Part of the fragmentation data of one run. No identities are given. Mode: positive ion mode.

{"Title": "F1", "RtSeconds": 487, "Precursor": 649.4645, "mz_array": [123.080,167.071,195.069,213.074,365.192,477.316,537.343,589.443,647.449,649.466], "intensity_array": [4,3,3,11,3,8,5,3,32,100]}

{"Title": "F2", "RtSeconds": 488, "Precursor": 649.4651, "mz_array": [149.060,195.062,213.076,423.201,477.314,478.318,537.343,589.449,647.447,649.465], "intensity_array": [2,3,8,2,2,2,2,2,39,100]}

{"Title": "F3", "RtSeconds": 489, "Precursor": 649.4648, "mz_array": [121.064,193.047,195.061,213.076,423.202,477.324,535.325,589.445,647.449,649.463], "intensity_array": [3,2,3,10,2,3,3,2,52,100]}

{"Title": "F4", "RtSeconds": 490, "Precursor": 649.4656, "mz_array": [195.066,213.075,214.076,423.190,477.320,535.319,589.446,647.377,647.449,649.465], "intensity_array": [4,6,2,4,4,6,3,2,81,100]}

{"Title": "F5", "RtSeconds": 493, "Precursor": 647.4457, "mz_array": [211.060,475.293,535.328,536.329,588.438,644.494,644.571,645.501,645.643,647.450], "intensity_array": [6,4,8,2,2,3,2,3,2,100]}

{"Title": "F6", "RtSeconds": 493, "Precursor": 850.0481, "mz_array": [245.937,246.919,299.925,391.940,563.975,655.976,675.983,808.000,808.999,850.056], "intensity_array": [12,5,5,4,7,6,14,100,18,9]}

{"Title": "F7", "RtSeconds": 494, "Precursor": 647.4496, "mz_array": [211.058,212.066,363.175,391.278,475.297,535.326,587.433,644.491,645.487,647.450], "intensity_array": [4,2,6,5,3,2,2,13,5,100]}

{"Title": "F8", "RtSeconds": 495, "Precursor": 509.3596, "mz_array": [85.102,208.911,253.271,273.768,285.106,397.232,447.278,472.468,507.290,509.361], "intensity_array": [4,3,4,3,7,10,3,3,4,100]}

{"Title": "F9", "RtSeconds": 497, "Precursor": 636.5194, "mz_array": [150.091,163.111,190.122,220.094,236.129,262.107,264.122,265.126,280.115,282.132], "intensity_array": [9,12,12,8,11,9,100,10,15,31]}

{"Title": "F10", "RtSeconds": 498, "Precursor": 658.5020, "mz_array": [225.075,322.125,432.238,434.250,544.365,545.362,546.376,547.374,656.486,658.502], "intensity_array": [1,1,2,4,2,1,7,2,27,100]}

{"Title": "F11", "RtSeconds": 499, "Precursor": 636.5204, "mz_array": [163.113,190.123,192.136,218.117,220.095,262.106,264.123,265.124,280.116,282.132], "intensity_array": [16,12,10,14,14,17,100,10,22,54]}

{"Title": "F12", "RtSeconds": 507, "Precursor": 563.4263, "mz_array": [282.278,299.299,309.323,310.309,311.313,327.335,560.389,561.322,561.414,563.427], "intensity_array": [33,7,4,19,7,14,6,13,20,100]}

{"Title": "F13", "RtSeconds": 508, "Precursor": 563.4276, "mz_array": [282.280,299.303,309.327,310.311,327.336,560.395,561.327,561.374,561.413,563.428], "intensity_array": [31,12,8,47,14,6,20,6,10,100]}

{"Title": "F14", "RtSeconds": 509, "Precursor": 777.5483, "mz_array": [175.075,193.085,221.080,267.085,285.095,605.403,693.987,717.530,775.532,777.550], "intensity_array": [7,9,9,14,10,11,8,7,32,100]}

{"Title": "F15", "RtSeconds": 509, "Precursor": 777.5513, "mz_array": [193.084,221.080,267.087,285.099,605.404,693.986,694.995,736.035,775.533,777.548], "intensity_array": [5,7,11,7,5,15,3,4,37,100]}

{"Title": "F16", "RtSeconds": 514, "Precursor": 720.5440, "mz_array": [234.149,260.130,278.138,324.142,390.266,436.271,496.289,548.389,608.417,720.541], "intensity_array": [15,9,24,23,8,8,22,7,7,100]}

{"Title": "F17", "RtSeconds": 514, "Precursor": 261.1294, "mz_array": [108.087,177.122,205.054,218.150,220.041,221.875,259.115,261.131], "intensity_array": [4,3,6,3,4,4,12,100]}

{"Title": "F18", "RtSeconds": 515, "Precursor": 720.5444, "mz_array": [234.148,278.134,306.135,324.142,437.279,496.302,608.403,663.448,718.541,720.544], "intensity_array": [16,15,5,16,5,10,8,10,6,100]}

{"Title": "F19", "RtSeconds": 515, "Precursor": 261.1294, "mz_array": [147.102,157.079,192.068,217.117,221.109,226.130,241.865,242.864,259.121,261.133], "intensity_array": [8,6,13,7,5,9,10,6,18,100]}

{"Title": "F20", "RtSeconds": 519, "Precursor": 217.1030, "mz_array": [119.055,133.088,217.105], "intensity_array": [5,12,100]}

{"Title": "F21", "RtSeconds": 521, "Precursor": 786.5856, "mz_array": [233.081,279.084,560.319,562.330,610.465,672.445,674.466,675.477,784.572,786.585], "intensity_array": [5,8,6,5,5,9,15,9,54,100]}

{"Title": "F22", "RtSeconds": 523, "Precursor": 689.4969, "mz_array": [87.043,241.072,315.143,465.243,466.255,467.263,577.370,578.379,579.390,689.495], "intensity_array": [3,4,3,5,4,7,11,6,4,100]}

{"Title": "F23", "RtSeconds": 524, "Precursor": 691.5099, "mz_array": [190.904,465.244,466.242,467.259,577.371,578.378,579.386,580.391,689.495,691.511], "intensity_array": [2,3,2,3,5,2,6,3,61,100]}

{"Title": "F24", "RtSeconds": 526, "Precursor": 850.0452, "mz_array": [245.935,246.921,359.940,563.970,675.976,693.994,807.838,807.999,808.996,850.048], "intensity_array": [5,4,4,4,12,6,4,100,17,16]}

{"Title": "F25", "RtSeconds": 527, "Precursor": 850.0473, "mz_array": [233.977,236.962,246.926,319.931,675.979,676.991,693.991,807.998,809.006,850.055], "intensity_array": [6,7,10,8,14,5,6,100,15,12]}

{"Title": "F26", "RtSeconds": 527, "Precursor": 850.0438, "mz_array": [182.967,244.930,245.934,246.921,248.914,563.963,675.979,808.000,809.000,850.051], "intensity_array": [9,7,17,11,9,8,16,100,21,10]}

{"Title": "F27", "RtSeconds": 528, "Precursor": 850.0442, "mz_array": [228.911,245.939,246.921,299.924,563.973,675.985,807.931,808.002,809.011,846.616], "intensity_array": [9,13,13,9,8,13,11,100,18,10]}

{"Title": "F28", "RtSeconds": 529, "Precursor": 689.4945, "mz_array": [241.070,353.123,447.239,465.245,466.252,577.376,578.374,579.384,580.394,689.494], "intensity_array": [4,2,2,12,4,14,6,7,2,100]}

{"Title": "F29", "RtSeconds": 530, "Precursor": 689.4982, "mz_array": [87.045,353.113,447.236,465.247,466.253,521.308,577.373,578.378,579.386,689.497], "intensity_array": [1,1,2,11,2,1,11,4,1,100]}

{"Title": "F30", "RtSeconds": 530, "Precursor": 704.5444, "mz_array": [188.107,190.122,245.115,276.162,286.142,304.153,322.165,350.160,462.290,704.546], "intensity_array": [8,26,20,10,17,17,24,22,22,100]}

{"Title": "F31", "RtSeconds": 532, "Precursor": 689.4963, "mz_array": [81.031,190.896,353.122,447.233,465.246,466.245,577.374,578.372,579.378,689.499], "intensity_array": [4,4,3,3,18,4,22,3,3,100]}

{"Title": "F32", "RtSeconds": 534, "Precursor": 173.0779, "mz_array": [89.036,130.061,131.067,145.079], "intensity_array": [39,100,52,50]}

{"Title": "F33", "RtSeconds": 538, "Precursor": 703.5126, "mz_array": [129.959,304.153,434.277,462.274,479.270,580.003,591.387,646.372,701.435,703.512], "intensity_array": [4,5,4,4,9,5,16,4,8,100]}

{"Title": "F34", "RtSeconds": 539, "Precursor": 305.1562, "mz_array": [93.069,131.089,164.044,181.075,277.103,303.091,303.138,305.159], "intensity_array": [14,15,11,12,9,14,60,100]}

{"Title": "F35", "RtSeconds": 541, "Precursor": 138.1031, "mz_array": [119.062,138.101], "intensity_array": [14,100]}

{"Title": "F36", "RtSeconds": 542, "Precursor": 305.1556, "mz_array": [124.088,188.803,212.234,219.130,224.093,258.931,303.142,303.246,305.156], "intensity_array": [3,9,3,7,6,7,75,3,100]}

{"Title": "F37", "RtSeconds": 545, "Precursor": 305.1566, "mz_array": [80.937,122.057,133.050,149.078,204.099,227.129,303.143,305.154], "intensity_array": [6,5,7,10,8,10,32,100]}

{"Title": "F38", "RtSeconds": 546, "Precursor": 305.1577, "mz_array": [102.093,231.131,236.109,303.139,303.199,305.154], "intensity_array": [7,7,8,44,8,100]}

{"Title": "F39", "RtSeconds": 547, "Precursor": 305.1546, "mz_array": [85.102,107.967,134.072,162.905,225.108,244.204,259.174,303.104,303.136,305.156], "intensity_array": [9,13,15,21,14,10,13,19,46,100]}

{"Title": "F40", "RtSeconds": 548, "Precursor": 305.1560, "mz_array": [174.057,222.102,301.117,302.368,303.099,303.142,305.155], "intensity_array": [6,8,4,6,4,61,100]}

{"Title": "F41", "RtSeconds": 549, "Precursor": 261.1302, "mz_array": [90.972,136.104,161.083,204.074,231.160,242.856,258.268,259.071,259.113,261.130], "intensity_array": [2,3,2,3,2,2,3,4,7,100]}

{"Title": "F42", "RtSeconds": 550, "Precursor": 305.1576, "mz_array": [85.099,97.099,149.049,149.095,303.136,303.189,303.220,305.155], "intensity_array": [6,6,7,11,33,8,7,100]}

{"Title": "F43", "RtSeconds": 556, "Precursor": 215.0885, "mz_array": [214.134,215.089,215.127], "intensity_array": [10,100,19]}

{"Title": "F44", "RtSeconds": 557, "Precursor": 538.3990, "mz_array": [281.295,282.278,283.284,299.305,300.311,535.332,538.398], "intensity_array": [14,62,8,17,5,2,100]}

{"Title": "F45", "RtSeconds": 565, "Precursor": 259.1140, "mz_array": [90.976,91.100,196.131,199.096,240.269,259.116], "intensity_array": [93,22,15,12,9,100]}

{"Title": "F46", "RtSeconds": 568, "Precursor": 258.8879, "mz_array": [90.976,176.126,190.900,230.252,231.092,257.098,257.133,257.223], "intensity_array": [100,17,13,21,28,75,35,19]}

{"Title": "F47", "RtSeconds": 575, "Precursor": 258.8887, "mz_array": [90.977,160.049,172.066,208.083,217.132,257.102,257.296], "intensity_array": [100,32,20,55,25,56,19]}

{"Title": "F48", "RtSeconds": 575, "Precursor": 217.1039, "mz_array": [157.028,217.104], "intensity_array": [18,100]}

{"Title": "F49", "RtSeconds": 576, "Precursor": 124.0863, "mz_array": [83.061,124.086], "intensity_array": [2,100]}

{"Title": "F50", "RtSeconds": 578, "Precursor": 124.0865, "mz_array": [83.060,107.058,124.086], "intensity_array": [16,6,100]}

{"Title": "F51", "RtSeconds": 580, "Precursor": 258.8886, "mz_array": [90.975,94.079,138.055,190.970,256.315,257.101], "intensity_array": [100,10,24,33,33,20]}

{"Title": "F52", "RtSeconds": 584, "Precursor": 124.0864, "mz_array": [123.052,123.093,124.088], "intensity_array": [5,14,100]}

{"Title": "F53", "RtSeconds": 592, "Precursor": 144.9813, "mz_array": [121.966,131.961,144.983], "intensity_array": [100,12,31]}

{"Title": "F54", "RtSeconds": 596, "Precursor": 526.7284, "mz_array": [190.902,191.178,191.910,208.907,284.819,315.290,358.812,479.343,511.529,524.303], "intensity_array": [100,6,11,13,6,5,5,5,5,7]}

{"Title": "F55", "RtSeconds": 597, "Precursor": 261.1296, "mz_array": [133.056,163.149,203.126,233.074,259.115,261.129], "intensity_array": [9,6,9,5,12,100]}

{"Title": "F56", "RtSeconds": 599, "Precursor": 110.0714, "mz_array": [109.076,110.070], "intensity_array": [100,60]}

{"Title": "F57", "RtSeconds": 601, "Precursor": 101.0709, "mz_array": [98.817,101.071], "intensity_array": [5,100]}

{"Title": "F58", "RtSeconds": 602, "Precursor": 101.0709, "mz_array": [82.066,101.071], "intensity_array": [5,100]}

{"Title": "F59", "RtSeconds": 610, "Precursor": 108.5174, "mz_array": [78.999,92.945,97.011,97.950,98.011,106.013], "intensity_array": [19,19,59,31,34,100]}

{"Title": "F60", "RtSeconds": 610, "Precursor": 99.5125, "mz_array": [74.937,79.000,88.004,89.002,92.949,97.010,98.010], "intensity_array": [2,4,33,4,5,100,14]}

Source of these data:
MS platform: maXis
Study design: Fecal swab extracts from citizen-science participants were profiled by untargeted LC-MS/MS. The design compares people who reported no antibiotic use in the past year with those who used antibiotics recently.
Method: RP C18 LC-MS/MS positive, maXis qTOF
Run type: blank
Data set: AMG 500 antibiotics 09222016
Repository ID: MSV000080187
